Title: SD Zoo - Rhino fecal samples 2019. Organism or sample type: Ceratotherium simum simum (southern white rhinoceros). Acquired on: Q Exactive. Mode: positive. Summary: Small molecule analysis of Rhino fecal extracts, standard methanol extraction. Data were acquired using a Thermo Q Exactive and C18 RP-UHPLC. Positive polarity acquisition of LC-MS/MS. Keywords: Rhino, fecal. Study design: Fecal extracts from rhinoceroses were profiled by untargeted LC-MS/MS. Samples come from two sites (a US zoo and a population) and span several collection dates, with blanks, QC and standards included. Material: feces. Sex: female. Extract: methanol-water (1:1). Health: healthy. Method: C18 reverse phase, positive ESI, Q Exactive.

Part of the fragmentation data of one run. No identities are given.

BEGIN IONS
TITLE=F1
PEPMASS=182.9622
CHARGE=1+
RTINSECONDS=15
176.9825 245
172.9784 192
166.0860 129
163.9946 102
163.9783 48
162.9940 999
158.9724 328
154.0509 50
153.0095 511
144.9835 116
138.0550 49
135.9996 103
134.9990 798
116.9882 132
105.0032 46
95.0607 62
END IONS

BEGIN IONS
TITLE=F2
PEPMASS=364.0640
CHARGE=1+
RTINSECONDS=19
364.0658 717
346.0562 235
301.1883 200
273.1444 999
272.1246 270
244.0789 178
203.0522 177
186.0535 161
174.0079 184
142.9485 577
130.0874 190
84.0812 292
74.0608 151
63.9063 134
END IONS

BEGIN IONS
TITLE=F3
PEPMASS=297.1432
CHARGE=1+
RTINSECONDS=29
297.1436 999
280.1180 81
279.1329 66
262.1078 88
253.1175 46
234.1119 56
197.0925 37
196.0963 59
192.0003 32
162.0902 34
136.0758 41
132.0814 31
120.0809 52
118.0867 39
101.0598 114
95.0608 29
88.0388 32
87.0442 52
85.0287 32
84.0810 84
70.0654 52
55.0548 65
END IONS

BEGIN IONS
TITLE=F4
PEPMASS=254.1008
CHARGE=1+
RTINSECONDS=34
254.1001 999
236.0908 173
208.0958 86
180.1011 67
180.0643 76
166.0862 81
153.1022 129
153.0662 68
137.0461 55
130.0867 70
122.0968 59
101.0598 146
98.0601 58
84.0810 130
70.0655 152
61.0937 45
55.0547 76
END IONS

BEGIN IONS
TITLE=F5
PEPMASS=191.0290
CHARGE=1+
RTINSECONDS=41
191.0293 999
173.0186 69
165.0502 122
162.0551 54
144.0444 71
131.0859 52
130.1226 45
129.0893 37
116.0492 48
67.0547 54
62.0148 32
55.0548 89
END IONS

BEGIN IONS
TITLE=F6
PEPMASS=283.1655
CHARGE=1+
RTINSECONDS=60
283.1674 999
249.2822 41
197.1275 45
183.1130 140
165.0554 66
118.0864 86
101.0599 82
97.0762 112
87.0438 38
83.0603 40
END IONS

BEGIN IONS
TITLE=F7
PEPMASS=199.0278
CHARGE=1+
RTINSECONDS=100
199.0279 999
181.0177 159
173.0485 127
72.0809 89
56.9654 234
END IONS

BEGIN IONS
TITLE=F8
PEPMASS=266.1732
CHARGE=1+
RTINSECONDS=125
266.1725 999
93.1059 53
END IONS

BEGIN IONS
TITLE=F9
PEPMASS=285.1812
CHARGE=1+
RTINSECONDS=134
285.1835 999
194.9612 49
186.0910 91
168.1023 115
120.8455 56
101.0595 134
56.9457 48
51.9828 44
END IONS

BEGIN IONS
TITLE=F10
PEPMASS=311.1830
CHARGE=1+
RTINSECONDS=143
311.1819 999
288.1804 22
167.2010 19
END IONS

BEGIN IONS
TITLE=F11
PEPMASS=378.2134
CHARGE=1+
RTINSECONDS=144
378.2145 999
236.2735 55
136.0618 122
111.8674 48
110.0718 61
END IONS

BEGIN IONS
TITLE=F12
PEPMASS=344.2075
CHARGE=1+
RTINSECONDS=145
344.2072 999
326.1948 63
267.1788 59
233.9254 51
231.9481 59
191.1065 100
164.9962 52
163.1115 78
145.1007 79
140.0699 66
130.0863 137
121.1015 51
113.0709 103
112.0757 178
101.0595 73
100.0760 98
95.0601 66
84.0808 150
END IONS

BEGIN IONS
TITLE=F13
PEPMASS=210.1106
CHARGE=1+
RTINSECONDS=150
210.1104 999
193.1346 100
192.1018 85
178.0869 55
168.1022 128
165.1281 61
123.0809 55
122.0961 126
109.0645 67
107.0858 60
106.0646 49
105.0693 64
103.0006 50
97.0650 52
91.1260 49
83.0491 86
77.9996 57
END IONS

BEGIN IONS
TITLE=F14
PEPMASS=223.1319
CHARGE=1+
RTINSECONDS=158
223.1296 999
163.1124 251
163.0758 269
137.8876 202
109.0644 217
105.0702 228
95.0490 237
93.0699 286
69.9295 198
62.0400 175
END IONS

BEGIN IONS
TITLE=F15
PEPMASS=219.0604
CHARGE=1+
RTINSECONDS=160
219.0608 999
215.0599 54
209.0760 119
201.1274 55
201.0504 59
183.1168 50
175.0738 76
173.0963 69
159.1166 51
156.0737 41
145.1012 56
132.1403 39
111.9977 38
105.0703 45
84.0809 52
83.0855 53
56.9652 61
END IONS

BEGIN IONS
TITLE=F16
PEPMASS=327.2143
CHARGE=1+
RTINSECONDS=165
327.2143 999
310.1241 31
309.0763 36
284.1846 35
281.0797 42
221.1351 28
182.0813 39
148.0752 31
147.0677 42
142.0865 90
120.0153 24
111.0295 24
101.0600 25
100.0756 44
84.0814 25
END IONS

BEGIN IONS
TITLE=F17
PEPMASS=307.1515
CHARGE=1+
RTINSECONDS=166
307.1519 999
304.0906 95
290.1756 78
289.1804 88
265.1175 85
264.1963 164
248.1631 81
223.7808 71
222.1489 98
213.0499 78
204.1382 186
133.1020 69
116.0708 64
109.9759 64
109.0646 84
105.0701 72
95.0853 84
87.0441 143
84.0809 99
END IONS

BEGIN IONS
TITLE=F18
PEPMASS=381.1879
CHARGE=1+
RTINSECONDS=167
381.1884 999
128.9184 67
84.0807 79
56.9038 72
END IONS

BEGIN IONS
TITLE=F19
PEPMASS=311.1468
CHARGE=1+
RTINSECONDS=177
311.1464 999
293.1852 152
193.1336 126
189.0550 69
128.8821 60
123.0439 99
101.0597 75
84.0807 124
84.0447 62
END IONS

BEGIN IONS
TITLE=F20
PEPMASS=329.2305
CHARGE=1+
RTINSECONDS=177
329.2302 999
312.2536 148
311.1601 181
311.0933 117
301.1771 153
294.2427 121
293.0827 94
283.1053 103
265.0854 138
258.1972 64
257.2747 59
247.0730 64
237.0894 67
218.2539 65
184.1333 92
155.1362 71
140.0704 79
124.0757 135
123.0438 75
101.0599 68
84.0810 85
END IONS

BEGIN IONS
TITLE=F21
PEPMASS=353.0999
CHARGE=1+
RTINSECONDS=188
353.1014 999
217.8834 49
130.0861 50
84.0809 117
73.9370 41
73.9323 37
73.0510 41
70.0654 52
67.0543 43
55.0546 43
52.0077 39
END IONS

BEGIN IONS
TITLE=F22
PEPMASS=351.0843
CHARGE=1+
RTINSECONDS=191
351.0848 999
333.2052 360
288.1962 615
193.2052 307
183.8658 507
121.0649 357
89.0599 418
84.0810 345
67.9841 304
END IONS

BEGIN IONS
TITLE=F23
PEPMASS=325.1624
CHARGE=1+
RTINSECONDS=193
325.1621 999
308.1888 52
307.1882 47
307.1535 67
306.2069 39
306.1741 43
289.1801 117
289.1241 46
279.1391 89
261.0422 94
195.1379 40
160.0759 102
159.1173 44
159.0798 45
145.1014 50
137.0962 45
133.1016 75
123.1178 38
123.0798 42
121.1013 63
111.0805 51
109.1013 79
109.0649 118
107.0855 58
107.0494 118
97.0645 38
95.0855 108
95.0492 77
93.0699 107
84.0812 57
83.0858 49
83.0493 94
81.0700 127
79.0544 65
67.0547 59
55.0548 67
END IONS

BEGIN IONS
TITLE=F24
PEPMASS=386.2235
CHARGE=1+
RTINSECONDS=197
386.2196 999
368.2432 197
367.2123 69
147.0814 67
72.0812 58
END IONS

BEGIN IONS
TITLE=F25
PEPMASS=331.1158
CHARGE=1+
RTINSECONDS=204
296.0990 109
295.1508 103
295.0968 999
277.0863 66
268.1056 55
267.1018 584
250.0938 46
249.0915 278
225.0912 130
221.0965 189
130.0868 41
112.0758 43
84.0810 46
END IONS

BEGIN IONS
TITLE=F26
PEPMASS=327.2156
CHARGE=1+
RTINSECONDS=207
327.2144 999
291.1956 117
290.1789 102
262.8284 64
208.1331 96
137.0964 56
135.1177 61
135.0807 74
131.0853 60
125.0962 130
124.0753 56
123.0811 72
121.0646 74
112.0758 182
109.1014 67
109.0652 78
107.0851 68
105.0695 60
100.0391 69
97.0649 110
95.0858 125
93.0698 108
89.8929 69
84.0808 79
83.0493 72
81.0702 169
79.0547 74
69.0702 68
67.0546 157
55.0548 87
END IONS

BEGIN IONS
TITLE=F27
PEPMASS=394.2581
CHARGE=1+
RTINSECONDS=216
394.2621 999
371.0593 55
315.1911 101
313.1770 336
269.0261 60
244.2466 52
98.8696 51
END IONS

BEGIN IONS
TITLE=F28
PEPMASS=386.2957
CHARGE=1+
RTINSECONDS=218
386.2961 999
243.8507 59
100.0757 79
99.9531 65
84.0810 76
END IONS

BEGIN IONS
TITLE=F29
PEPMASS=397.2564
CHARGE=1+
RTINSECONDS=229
397.2570 999
379.2474 46
339.9116 26
276.0161 22
267.1187 29
209.0802 36
202.2393 22
175.9153 21
153.0526 22
122.0579 23
85.0649 20
84.0811 31
END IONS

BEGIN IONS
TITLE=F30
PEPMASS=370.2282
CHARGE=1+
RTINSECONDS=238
370.2265 999
352.2485 273
345.7789 154
204.0629 151
130.0869 254
112.0760 192
81.0700 335
80.9593 142
END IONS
